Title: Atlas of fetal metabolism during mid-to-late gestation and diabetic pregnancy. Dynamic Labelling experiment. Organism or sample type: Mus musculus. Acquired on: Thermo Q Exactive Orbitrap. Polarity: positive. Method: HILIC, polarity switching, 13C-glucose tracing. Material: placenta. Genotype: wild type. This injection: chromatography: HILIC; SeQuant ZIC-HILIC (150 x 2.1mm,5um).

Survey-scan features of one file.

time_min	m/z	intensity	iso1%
3.62	218.1480	1.2e4	-
3.62	139.0419	1.1e4	-
3.62	137.0585	9.1e3	-
3.62	266.9135	5.4e3	-
3.62	275.1090	4.2e3	-
3.67	274.1637	6.2e4	14
3.67	138.0544	5.1e4	-
3.67	319.1387	2.2e4	-
3.67	126.0659	2.1e4	-
3.67	218.1269	1.5e4	-
3.67	146.0265	1.3e4	-
3.67	164.0371	1.1e4	-
3.67	226.0678	8.8e3	-
3.67	215.1018	7.0e3	-
3.67	146.9251	5.0e3	-
3.72	150.1121	3.7e4	-
3.72	112.1079	3.4e4	-
3.72	74.0605	2.3e4	-
3.72	113.1091	1.9e4	-
3.72	162.0212	1.8e4	-
3.72	179.0480	1.6e4	-
3.72	76.0397	1.3e4	-
3.72	110.0601	1.0e4	-
3.72	330.0583	9.2e3	-
3.72	186.0753	9.2e3	-
3.78	136.0478	6.3e4	-
3.78	115.0631	4.4e4	-
3.78	231.1070	2.5e4	-
3.78	114.0619	2.4e4	-
3.78	114.0627	2.0e4	-
3.78	362.0840	1.8e4	-
3.78	192.1011	1.4e4	-
3.78	158.1039	1.4e4	-
3.78	114.0714	1.2e4	-
3.78	158.1373	1.1e4	-
3.78	152.0217	8.3e3	-
3.78	157.0605	6.6e3	-
3.78	161.0955	6.6e3	-
3.78	218.1097	5.9e3	-
3.78	103.9556	5.4e3	-
3.83	209.0679	5.9e4	-
3.83	146.1171	5.6e4	-
3.83	250.0416	4.9e4	-
3.83	212.1047	4.0e4	-
3.83	230.1377	3.9e4	18
3.83	197.9801	3.6e4	-
3.83	158.0812	3.1e4	-
3.83	284.2933	3.1e4	-
3.83	212.1027	2.7e4	-
3.83	126.0910	2.5e4	-
3.83	206.1016	2.5e4	-
3.83	144.0803	2.3e4	-
3.83	215.0934	2.2e4	-
3.83	121.0645	2.1e4	-
3.83	188.0535	1.8e4	-
3.83	384.2190	1.5e4	-
3.83	310.1382	1.4e4	-
3.83	275.0739	1.4e4	-
3.83	417.1959	1.3e4	-
3.83	153.1017	1.3e4	-
3.83	162.0131	1.2e4	-
3.83	253.1283	1.2e4	-
3.83	173.0916	1.2e4	-
3.83	186.0867	1.2e4	-
3.83	93.0701	1.1e4	-
3.83	110.0965	1.1e4	-
3.83	230.1569	1.1e4	-
3.83	126.0547	1.0e4	-
3.83	232.1282	9.4e3	-
3.83	230.2469	8.6e3	-
3.83	258.2781	8.5e3	-
3.83	227.1382	8.3e3	-
3.83	157.0967	8.0e3	-
3.83	335.1560	7.7e3	-
3.83	73.0652	6.0e3	-
3.89	226.0812	7.6e4	13
3.89	187.1070	5.0e4	-
3.89	248.0630	4.6e4	-
3.89	161.0915	2.6e4	-
3.89	241.0784	2.6e4	-
3.89	159.0647	2.5e4	-
3.89	181.0521	2.5e4	-
3.89	217.1174	2.2e4	-
3.89	320.0950	2.1e4	-
3.89	212.0737	1.8e4	-
3.89	163.0416	1.5e4	-
3.89	191.1018	1.3e4	-
3.89	139.1225	1.3e4	-
3.89	158.0951	1.3e4	-
3.89	180.0995	1.2e4	-
3.89	215.0759	1.2e4	-
3.89	339.3435	1.1e4	-
3.89	264.0368	1.1e4	-
3.89	170.0918	1.1e4	-
3.89	118.0497	1.0e4	-
3.89	325.1522	9.2e3	-
3.89	170.0807	9.0e3	-
3.89	329.0036	8.3e3	-
3.89	149.0805	7.6e3	-
3.89	244.0885	7.1e3	-
3.89	153.1269	7.0e3	-
3.89	415.2091	4.8e3	-
3.94	158.1082	5.0e4	-
3.94	267.1327	2.4e4	-
3.94	141.1129	2.4e4	-
3.94	158.1279	2.3e4	-
3.94	113.0345	2.2e4	-
3.94	110.0713	1.7e4	-
3.94	289.0394	1.2e4	-
3.94	80.9481	1.2e4	-
3.94	156.0763	1.2e4	-
3.94	337.2078	6.0e3	-
4.00	159.1141	5.9e4	-
4.00	222.1066	2.5e4	-
4.00	189.0723	2.4e4	-
4.00	202.0703	1.7e4	-
4.00	112.0758	8.7e3	-
4.00	117.1021	7.4e3	-
4.00	235.1686	6.7e3	-
4.05	229.1537	6.9e4	-
4.05	158.1258	4.3e4	-
4.05	255.1327	3.1e4	-
4.05	315.2263	2.2e4	-
4.05	601.3314	2.1e4	38
4.05	269.0730	1.8e4	-
4.05	118.0766	1.3e4	-
4.05	320.2053	1.2e4	-
4.05	201.0863	1.2e4	-
4.05	88.0395	7.8e3	-
4.10	295.0648	5.9e4	-
4.10	106.0499	4.9e4	-
4.10	298.1132	3.9e4	-
4.10	172.0596	3.2e4	-
4.10	192.0238	2.8e4	-
4.10	119.0350	2.7e4	-
4.10	176.9990	2.4e4	-
4.10	211.0681	2.0e4	-
4.10	112.0869	1.9e4	-
4.10	114.1186	1.6e4	-
4.10	192.1376	1.4e4	-
4.10	110.0349	1.4e4	-
4.10	246.1326	1.3e4	-
4.16	178.1221	4.9e4	-
4.16	216.0574	3.7e4	-
4.16	212.0838	3.4e4	-
4.16	98.0966	2.1e4	-
4.16	174.0545	1.9e4	-
4.16	255.0898	1.6e4	-
4.16	277.1980	1.4e4	-
4.16	143.0811	1.4e4	-
4.16	115.0501	1.2e4	-
4.16	288.1427	1.1e4	-
4.22	146.0594	7.9e4	-
4.22	189.0864	7.1e4	-
4.22	268.1392	5.1e4	-
4.22	165.0855	4.0e4	-
4.22	171.0759	4.0e4	-
4.22	120.0442	3.6e4	-
4.22	163.0727	3.6e4	-
4.22	129.0655	3.1e4	-
4.22	221.0911	2.8e4	-
4.22	253.0549	2.8e4	-
4.22	147.0759	2.4e4	-
4.22	302.3039	1.9e4	-
4.22	155.0447	1.8e4	-
4.22	99.0442	1.6e4	-
4.27	102.0549	6.7e4	-
4.27	94.0653	5.0e4	-
4.27	166.0468	5.0e4	-
4.27	287.1953	3.8e4	-
4.27	300.2883	3.8e4	-
4.27	188.1751	2.5e4	-
4.27	445.1626	1.6e4	-
4.32	139.0496	4.7e4	-
4.32	157.0603	4.7e4	-
4.32	174.1119	4.6e4	-
4.32	256.0956	3.8e4	-
4.32	133.0985	3.0e4	-
4.38	147.0557	7.9e4	-
4.38	84.0805	5.8e4	-
4.38	250.0787	4.0e4	-
4.38	84.9115	2.0e4	-
4.43	206.1389	8.5e4	-
4.43	130.0858	8.2e4	-
4.43	102.0905	6.3e4	-
4.43	100.1112	5.6e4	-
4.48	95.0857	8.6e4	-
4.48	194.0217	8.0e4	-
4.53	179.0041	6.2e4	-
4.58	204.0913	4.9e4	-
4.63	205.1181	8.2e4	-
5.00	95.0857	7.3e4	-
5.00	307.0424	5.1e4	-
5.05	217.1063	4.6e4	-
5.10	150.0577	2.9e4	-
5.10	139.0517	2.5e4	-
5.10	262.1638	2.2e4	-
5.10	217.1538	1.9e4	-
5.16	275.1588	6.8e4	-
5.16	239.1380	6.5e4	-
